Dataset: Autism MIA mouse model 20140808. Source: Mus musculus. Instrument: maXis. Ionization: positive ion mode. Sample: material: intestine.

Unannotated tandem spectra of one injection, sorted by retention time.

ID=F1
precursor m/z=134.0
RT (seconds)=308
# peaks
[54.2, 25%]|[56.8, 25%]|
[79.0, 23%]|[84.5, 34%]|
[85.5, 26%]|[91.4, 23%]|
[98.0, 27%]|[98.5, 31%]|
[98.9, 30%]|[101.0, 21%]|
[105.0, 28%]|[107.0, 56%]|
[110.0, 25%]|[111.0, 32%]|
[112.0, 16%]|[114.0, 28%]|
[116.0, 77%]|[116.9, 38%]|
[116.9, 22%]|[117.9, 29%]|
[119.9, 17%]|[123.5, 30%]|
[125.0, 80%]|[128.1, 23%]|
[129.0, 33%]|[131.0, 38%]|
[134.0, 100%]|[134.0, 24%]
$$$$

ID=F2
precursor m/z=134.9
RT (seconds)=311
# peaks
[52.2, 21%]|[78.8, 4%]|
[86.6, 32%]|[99.6, 18%]|
[100.2, 15%]|[105.0, 43%]|
[107.0, 100%]|[107.0, 32%]|
[110.0, 22%]|[110.1, 12%]|
[111.0, 42%]|[112.0, 45%]|
[116.0, 41%]|[116.0, 42%]|
[116.5, 57%]|[116.9, 76%]|
[117.0, 31%]|[118.5, 23%]|
[119.0, 34%]|[123.5, 34%]|
[125.0, 79%]|[125.4, 9%]|
[126.0, 36%]|[127.0, 38%]|
[129.9, 4%]|[131.0, 17%]|
[134.6, 33%]|[134.9, 26%]
$$$$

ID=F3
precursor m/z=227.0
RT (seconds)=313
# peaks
[75.0, 37%]|[102.8, 39%]|
[134.9, 34%]|[136.9, 36%]|
[139.0, 43%]|[141.5, 39%]|
[154.0, 43%]|[157.0, 69%]|
[162.9, 32%]|[163.0, 39%]|
[166.0, 34%]|[167.0, 36%]|
[169.0, 36%]|[172.0, 42%]|
[175.0, 33%]|[175.0, 53%]|
[179.1, 33%]|[185.0, 100%]|
[187.0, 36%]|[189.0, 39%]|
[191.9, 34%]|[192.5, 42%]|
[192.9, 50%]|[193.0, 36%]|
[193.9, 53%]|[195.6, 42%]|
[204.0, 34%]|[205.1, 44%]
$$$$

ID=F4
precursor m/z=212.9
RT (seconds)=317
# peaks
[88.9, 36%]|[105.0, 29%]|
[107.0, 40%]|[116.0, 52%]|
[124.0, 29%]|[125.0, 61%]|
[125.0, 35%]|[125.5, 27%]|
[128.0, 35%]|[130.1, 30%]|
[133.1, 32%]|[134.0, 100%]|
[135.0, 28%]|[139.0, 28%]|
[143.0, 60%]|[143.5, 28%]|
[155.0, 29%]|[157.0, 27%]|
[167.0, 29%]|[173.0, 30%]|
[185.0, 46%]|[186.0, 32%]|
[190.9, 31%]|[191.9, 40%]|
[195.0, 30%]|[198.0, 27%]|
[212.9, 28%]|[213.0, 32%]
$$$$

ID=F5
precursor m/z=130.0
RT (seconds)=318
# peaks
[70.2, 83%]|[93.5, 18%]|
[109.0, 100%]|[111.0, 72%]|
[112.6, 54%]|[113.0, 68%]|
[115.5, 71%]|[116.9, 97%]|
[127.0, 61%]|[127.4, 76%]|
[127.6, 71%]|[130.0, 81%]|
[130.1, 72%]
$$$$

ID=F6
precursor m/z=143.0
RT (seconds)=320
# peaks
[66.8, 27%]|[73.2, 13%]|
[84.5, 24%]|[88.1, 15%]|
[98.0, 45%]|[98.0, 20%]|
[107.0, 28%]|[111.0, 29%]|
[112.0, 37%]|[116.0, 37%]|
[116.0, 45%]|[116.9, 22%]|
[121.0, 33%]|[125.0, 30%]|
[125.6, 13%]|[127.0, 11%]|
[128.0, 7%]|[134.0, 100%]|
[134.5, 30%]|[134.9, 25%]|
[136.9, 21%]|[140.9, 43%]|
[143.0, 94%]
$$$$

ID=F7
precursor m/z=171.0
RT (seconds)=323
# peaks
[63.9, 25%]|[106.3, 24%]|
[107.0, 17%]|[110.0, 21%]|
[110.8, 23%]|[111.0, 20%]|
[112.1, 18%]|[113.0, 17%]|
[116.0, 18%]|[116.5, 27%]|
[116.9, 40%]|[120.0, 31%]|
[125.0, 22%]|[125.5, 18%]|
[126.0, 23%]|[128.0, 27%]|
[129.0, 20%]|[134.0, 75%]|
[134.9, 100%]|[135.0, 21%]|
[135.9, 18%]|[136.9, 38%]|
[140.9, 17%]|[143.0, 20%]|
[147.0, 27%]|[150.0, 20%]|
[151.0, 18%]|[153.0, 41%]
$$$$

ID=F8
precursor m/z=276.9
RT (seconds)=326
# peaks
[112.1, 44%]|[130.9, 47%]|
[135.9, 42%]|[153.0, 76%]|
[157.0, 43%]|[162.9, 100%]|
[163.0, 65%]|[171.0, 48%]|
[180.9, 63%]|[189.0, 48%]|
[192.1, 45%]|[193.0, 59%]|
[197.0, 52%]|[199.0, 83%]|
[216.9, 68%]|[217.4, 42%]|
[219.4, 53%]|[228.0, 43%]|
[231.9, 42%]|[234.9, 72%]|
[237.9, 44%]|[238.9, 66%]|
[241.0, 48%]|[241.9, 45%]|
[254.4, 43%]|[255.0, 49%]|
[259.1, 43%]|[267.0, 43%]
$$$$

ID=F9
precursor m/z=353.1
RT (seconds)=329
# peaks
[69.4, 43%]|[98.3, 42%]|
[135.4, 39%]|[143.0, 41%]|
[173.0, 51%]|[191.0, 47%]|
[215.0, 47%]|[232.4, 47%]|
[258.9, 56%]|[260.0, 39%]|
[264.5, 40%]|[276.9, 41%]|
[280.3, 38%]|[281.1, 60%]|
[285.9, 38%]|[286.9, 43%]|
[291.2, 43%]|[298.4, 43%]|
[308.5, 38%]|[313.9, 43%]|
[314.0, 43%]|[316.9, 41%]|
[317.9, 43%]|[327.0, 40%]|
[341.9, 40%]|[348.4, 43%]|
[353.1, 100%]|[353.2, 42%]
$$$$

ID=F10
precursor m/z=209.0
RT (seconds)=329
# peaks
[87.1, 46%]|[101.1, 46%]|
[107.0, 68%]|[116.0, 44%]|
[122.0, 40%]|[125.0, 82%]|
[129.0, 40%]|[131.0, 71%]|
[132.1, 48%]|[134.0, 100%]|
[141.0, 62%]|[143.0, 74%]|
[146.9, 43%]|[147.0, 45%]|
[149.0, 52%]|[150.0, 52%]|
[151.0, 43%]|[154.0, 45%]|
[162.0, 47%]|[167.0, 47%]|
[167.0, 46%]|[179.0, 48%]|
[183.0, 46%]|[191.9, 46%]|
[194.9, 42%]|[194.9, 60%]|
[198.0, 48%]|[200.6, 50%]
$$$$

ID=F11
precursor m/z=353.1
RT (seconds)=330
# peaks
[108.4, 23%]|[168.0, 21%]|
[173.0, 26%]|[177.0, 20%]|
[183.0, 19%]|[193.1, 27%]|
[209.0, 19%]|[218.9, 20%]|
[221.0, 21%]|[236.9, 20%]|
[239.4, 25%]|[242.9, 20%]|
[249.1, 20%]|[260.9, 21%]|
[272.1, 20%]|[272.6, 23%]|
[276.0, 21%]|[279.0, 20%]|
[281.1, 26%]|[292.9, 32%]|
[294.0, 21%]|[301.9, 25%]|
[308.9, 27%]|[316.9, 25%]|
[317.4, 23%]|[332.9, 22%]|
[338.9, 21%]|[353.1, 100%]
$$$$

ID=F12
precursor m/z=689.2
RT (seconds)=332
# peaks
[145.0, 17%]|[173.2, 3%]|
[349.0, 19%]|[369.9, 3%]|
[394.4, 14%]|[408.0, 15%]|
[414.8, 14%]|[419.1, 14%]|
[497.6, 3%]|[508.8, 14%]|
[509.1, 15%]|[514.0, 14%]|
[527.1, 18%]|[534.9, 19%]|
[536.9, 17%]|[550.8, 19%]|
[553.5, 12%]|[569.7, 12%]|
[570.9, 27%]|[572.0, 20%]|
[577.5, 15%]|[580.9, 25%]|
[590.0, 15%]|[593.2, 9%]|
[620.8, 27%]|[650.1, 15%]|
[662.8, 13%]|[689.2, 100%]
$$$$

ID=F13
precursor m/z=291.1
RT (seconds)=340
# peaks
[115.9, 35%]|[131.0, 39%]|
[146.8, 37%]|[152.1, 42%]|
[157.0, 56%]|[159.0, 80%]|
[175.0, 100%]|[185.0, 33%]|
[198.9, 37%]|[212.1, 33%]|
[212.5, 34%]|[216.9, 83%]|
[217.9, 34%]|[219.5, 36%]|
[220.0, 59%]|[221.1, 67%]|
[230.1, 36%]|[231.0, 37%]|
[233.0, 54%]|[235.0, 75%]|
[244.1, 35%]|[246.5, 37%]|
[256.0, 35%]|[258.1, 46%]|
[261.0, 53%]|[264.0, 42%]|
[271.0, 60%]|[291.1, 54%]
$$$$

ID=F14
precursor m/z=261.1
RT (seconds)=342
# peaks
[129.0, 48%]|[134.9, 36%]|
[145.7, 33%]|[147.0, 34%]|
[152.0, 36%]|[160.0, 34%]|
[165.0, 32%]|[169.0, 58%]|
[171.0, 43%]|[178.0, 51%]|
[183.0, 35%]|[188.0, 39%]|
[192.0, 77%]|[194.5, 34%]|
[198.5, 39%]|[199.0, 37%]|
[200.9, 34%]|[202.0, 34%]|
[204.0, 33%]|[217.0, 41%]|
[218.5, 34%]|[219.0, 88%]|
[224.0, 34%]|[236.0, 33%]|
[243.6, 35%]|[246.1, 42%]|
[261.1, 100%]|[261.1, 56%]
$$$$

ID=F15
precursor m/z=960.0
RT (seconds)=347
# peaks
[96.1, 21%]|[136.3, 5%]|
[185.0, 42%]|[218.2, 5%]|
[224.9, 5%]|[267.1, 31%]|
[291.0, 30%]|[538.1, 26%]|
[654.6, 29%]|[706.9, 43%]|
[734.8, 30%]|[743.0, 5%]|
[744.2, 16%]|[747.6, 40%]|
[766.0, 26%]|[767.9, 10%]|
[773.8, 44%]|[815.5, 32%]|
[844.9, 26%]|[848.9, 24%]|
[867.7, 25%]|[867.9, 37%]|
[920.9, 20%]|[957.0, 16%]|
[958.0, 23%]|[959.9, 38%]|
[960.0, 100%]
$$$$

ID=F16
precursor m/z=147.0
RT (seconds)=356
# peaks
[76.8, 61%]|[94.5, 35%]|
[98.0, 42%]|[99.0, 50%]|
[102.0, 44%]|[104.0, 61%]|
[104.0, 32%]|[107.0, 100%]|
[107.5, 56%]|[111.0, 48%]|
[116.0, 38%]|[116.5, 42%]|
[125.0, 49%]|[125.0, 43%]|
[125.5, 51%]|[126.0, 54%]|
[129.0, 32%]|[134.0, 54%]|
[134.5, 40%]|[134.9, 43%]|
[135.5, 42%]|[137.0, 41%]|
[142.5, 28%]|[143.0, 89%]|
[143.5, 47%]|[144.5, 36%]|
[145.0, 32%]|[145.5, 29%]
$$$$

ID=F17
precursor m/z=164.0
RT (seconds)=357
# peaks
[68.3, 25%]|[98.0, 34%]|
[105.0, 27%]|[113.0, 32%]|
[113.0, 28%]|[116.0, 47%]|
[116.5, 30%]|[122.0, 28%]|
[125.0, 54%]|[134.0, 100%]|
[134.9, 26%]|[135.2, 28%]|
[136.0, 31%]|[137.0, 27%]|
[137.4, 33%]|[139.0, 27%]|
[141.0, 28%]|[143.0, 28%]|
[143.5, 34%]|[146.0, 25%]|
[151.9, 28%]|[153.0, 31%]|
[154.0, 28%]|[155.0, 26%]|
[155.6, 25%]|[162.0, 27%]|
[164.0, 45%]|[164.1, 34%]
$$$$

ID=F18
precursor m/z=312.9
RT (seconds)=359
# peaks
[115.0, 39%]|[130.4, 35%]|
[144.0, 34%]|[150.1, 36%]|
[168.0, 37%]|[176.9, 35%]|
[183.0, 63%]|[184.0, 36%]|
[185.9, 35%]|[192.0, 35%]|
[201.0, 62%]|[213.0, 38%]|
[216.0, 41%]|[223.3, 39%]|
[257.0, 36%]|[257.6, 40%]|
[266.5, 38%]|[270.0, 48%]|
[272.4, 39%]|[276.9, 54%]|
[283.0, 44%]|[294.9, 100%]|
[295.0, 38%]|[296.9, 38%]|
[296.9, 35%]|[298.0, 44%]|
[312.9, 62%]|[313.0, 36%]
$$$$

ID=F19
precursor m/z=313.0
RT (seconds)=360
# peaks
[143.1, 32%]|[158.0, 33%]|
[170.0, 37%]|[175.0, 37%]|
[183.0, 37%]|[195.0, 35%]|
[201.0, 32%]|[240.4, 32%]|
[245.9, 35%]|[246.9, 41%]|
[258.9, 49%]|[261.0, 47%]|
[263.1, 44%]|[265.0, 73%]|
[273.5, 32%]|[276.1, 32%]|
[276.9, 89%]|[277.9, 38%]|
[279.9, 36%]|[281.9, 35%]|
[283.0, 40%]|[290.4, 39%]|
[294.1, 44%]|[294.9, 100%]|
[295.0, 32%]|[308.8, 39%]|
[309.9, 37%]|[312.9, 63%]
$$$$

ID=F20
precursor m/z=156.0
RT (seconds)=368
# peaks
[68.1, 22%]|[70.7, 22%]|
[77.4, 25%]|[88.0, 26%]|
[98.0, 26%]|[99.0, 25%]|
[106.0, 23%]|[107.0, 39%]|
[110.0, 25%]|[114.0, 21%]|
[115.0, 25%]|[116.0, 23%]|
[117.0, 32%]|[123.0, 25%]|
[124.0, 23%]|[125.0, 43%]|
[125.5, 45%]|[129.1, 31%]|
[132.0, 21%]|[132.5, 25%]|
[134.0, 100%]|[135.0, 25%]|
[137.0, 22%]|[137.1, 21%]|
[140.9, 28%]|[143.0, 46%]|
[145.0, 22%]|[146.5, 21%]
$$$$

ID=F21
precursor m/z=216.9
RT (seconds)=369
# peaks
[99.0, 31%]|[101.0, 41%]|
[112.1, 34%]|[129.0, 32%]|
[133.1, 38%]|[134.0, 37%]|
[135.9, 32%]|[137.0, 100%]|
[139.0, 82%]|[146.0, 38%]|
[148.5, 31%]|[149.0, 33%]|
[154.0, 34%]|[157.0, 36%]|
[169.0, 31%]|[177.0, 35%]|
[181.0, 34%]|[184.5, 31%]|
[186.0, 31%]|[189.0, 36%]|
[193.0, 34%]|[193.0, 42%]|
[196.9, 50%]|[197.1, 44%]|
[198.0, 37%]|[199.0, 67%]|
[201.0, 41%]|[215.1, 32%]
$$$$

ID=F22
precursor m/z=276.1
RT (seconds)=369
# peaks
[90.4, 39%]|[115.9, 39%]|
[134.9, 49%]|[137.0, 58%]|
[138.0, 59%]|[140.1, 44%]|
[141.7, 39%]|[143.1, 46%]|
[180.3, 42%]|[183.0, 74%]|
[184.0, 39%]|[186.0, 41%]|
[190.0, 42%]|[201.0, 100%]|
[205.8, 41%]|[216.0, 42%]|
[216.9, 86%]|[219.0, 91%]|
[225.0, 50%]|[228.0, 42%]|
[230.9, 65%]|[234.9, 84%]|
[238.0, 42%]|[248.9, 42%]|
[249.0, 39%]|[250.0, 40%]|
[251.0, 42%]|[265.2, 43%]
$$$$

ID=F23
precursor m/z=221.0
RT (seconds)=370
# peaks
[82.2, 56%]|[96.5, 42%]|
[110.0, 54%]|[137.0, 44%]|
[147.0, 43%]|[147.0, 48%]|
[150.0, 68%]|[157.0, 41%]|
[160.0, 52%]|[165.0, 77%]|
[173.0, 41%]|[173.0, 60%]|
[175.0, 39%]|[180.1, 49%]|
[180.9, 44%]|[183.0, 42%]|
[183.5, 55%]|[189.0, 54%]|
[191.0, 54%]|[193.0, 100%]|
[194.0, 45%]|[197.0, 52%]|
[211.0, 65%]|[213.9, 47%]|
[217.0, 49%]|[218.9, 45%]|
[219.0, 40%]|[221.0, 69%]
$$$$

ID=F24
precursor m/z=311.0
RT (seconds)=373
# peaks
[78.5, 46%]|[137.0, 100%]|
[163.1, 45%]|[175.0, 55%]|
[177.6, 51%]|[194.0, 48%]|
[201.5, 46%]|[208.1, 48%]|
[210.9, 43%]|[213.0, 46%]|
[216.9, 43%]|[225.9, 46%]|
[239.4, 46%]|[245.0, 46%]|
[252.9, 47%]|[258.9, 65%]|
[263.0, 47%]|[267.0, 48%]|
[270.0, 47%]|[275.4, 48%]|
[276.1, 45%]|[276.9, 92%]|
[278.5, 52%]|[279.0, 58%]|
[285.0, 48%]|[288.0, 60%]|
[294.9, 65%]|[309.1, 60%]
$$$$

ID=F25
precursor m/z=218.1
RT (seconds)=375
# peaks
[76.9, 39%]|[96.6, 34%]|
[99.0, 27%]|[111.0, 32%]|
[137.0, 55%]|[137.1, 34%]|
[138.0, 34%]|[145.0, 24%]|
[152.5, 26%]|[158.9, 34%]|
[159.0, 29%]|[167.0, 28%]|
[167.5, 35%]|[175.0, 29%]|
[175.0, 100%]|[176.5, 29%]|
[179.4, 36%]|[181.0, 40%]|
[185.0, 36%]|[187.9, 64%]|
[188.6, 26%]|[192.0, 38%]|
[193.0, 26%]|[193.0, 71%]|
[198.0, 24%]|[199.4, 39%]|
[200.1, 37%]|[200.9, 29%]
$$$$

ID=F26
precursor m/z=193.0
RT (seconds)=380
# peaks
[45.7, 35%]|[107.0, 40%]|
[108.5, 42%]|[111.0, 32%]|
[117.0, 34%]|[117.5, 32%]|
[134.9, 91%]|[135.0, 36%]|
[136.9, 32%]|[137.0, 100%]|
[138.5, 38%]|[139.0, 38%]|
[146.0, 36%]|[150.9, 39%]|
[151.4, 35%]|[151.5, 33%]|
[153.0, 31%]|[156.0, 32%]|
[164.0, 37%]|[165.0, 34%]|
[166.6, 38%]|[171.0, 38%]|
[172.8, 32%]|[173.0, 58%]|
[174.9, 36%]|[184.0, 31%]|
[187.9, 35%]|[193.0, 36%]
$$$$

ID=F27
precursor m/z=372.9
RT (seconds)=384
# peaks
[110.7, 25%]|[111.4, 29%]|
[130.1, 26%]|[137.0, 100%]|
[142.1, 26%]|[223.0, 29%]|
[259.0, 29%]|[273.9, 28%]|
[279.0, 25%]|[279.9, 26%]|
[280.8, 32%]|[293.4, 28%]|
[304.9, 27%]|[309.9, 31%]|
[318.7, 43%]|[321.9, 29%]|
[322.0, 31%]|[336.3, 27%]|
[336.9, 26%]|[336.9, 31%]|
[353.4, 27%]|[354.9, 69%]|
[355.9, 45%]|[356.9, 29%]|
[361.9, 27%]|[364.0, 28%]|
[370.4, 27%]|[372.9, 26%]
$$$$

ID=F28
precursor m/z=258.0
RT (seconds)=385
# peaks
[86.3, 49%]|[125.0, 47%]|
[136.9, 48%]|[137.0, 47%]|
[140.0, 40%]|[147.1, 46%]|
[163.0, 42%]|[173.0, 61%]|
[174.0, 71%]|[176.0, 39%]|
[176.5, 51%]|[183.0, 45%]|
[186.9, 57%]|[187.0, 51%]|
[196.9, 41%]|[206.0, 49%]|
[207.0, 51%]|[214.9, 100%]|
[215.5, 41%]|[218.0, 44%]|
[220.2, 46%]|[222.4, 49%]|
[226.0, 60%]|[237.0, 40%]|
[240.9, 50%]|[246.1, 42%]|
[247.0, 41%]|[257.9, 47%]
$$$$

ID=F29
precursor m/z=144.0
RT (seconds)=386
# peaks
[61.9, 4%]|[83.4, 33%]|
[91.0, 16%]|[97.0, 38%]|
[98.0, 21%]|[98.0, 25%]|
[109.0, 26%]|[110.0, 36%]|
[112.0, 39%]|[114.1, 29%]|
[116.0, 24%]|[116.5, 34%]|
[116.9, 32%]|[120.9, 37%]|
[120.9, 19%]|[122.0, 28%]|
[123.0, 25%]|[125.0, 35%]|
[126.0, 8%]|[133.0, 34%]|
[134.0, 100%]|[134.0, 36%]|
[134.5, 54%]|[134.9, 41%]|
[135.0, 32%]|[135.9, 17%]|
[136.5, 41%]|[137.0, 39%]
$$$$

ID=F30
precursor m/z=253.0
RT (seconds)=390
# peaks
[57.2, 8%]|[90.0, 9%]|
[99.9, 8%]|[131.7, 9%]|
[140.9, 8%]|[165.0, 10%]|
[173.0, 8%]|[174.0, 9%]|
[175.0, 8%]|[198.2, 9%]|
[198.9, 41%]|[199.0, 9%]|
[199.9, 9%]|[207.0, 8%]|
[208.9, 8%]|[209.9, 8%]|
[212.9, 9%]|[213.0, 10%]|
[216.9, 51%]|[218.9, 14%]|
[226.5, 9%]|[227.5, 11%]|
[228.6, 9%]|[235.0, 100%]|
[235.9, 28%]|[236.9, 8%]|
[237.0, 25%]|[253.0, 31%]
$$$$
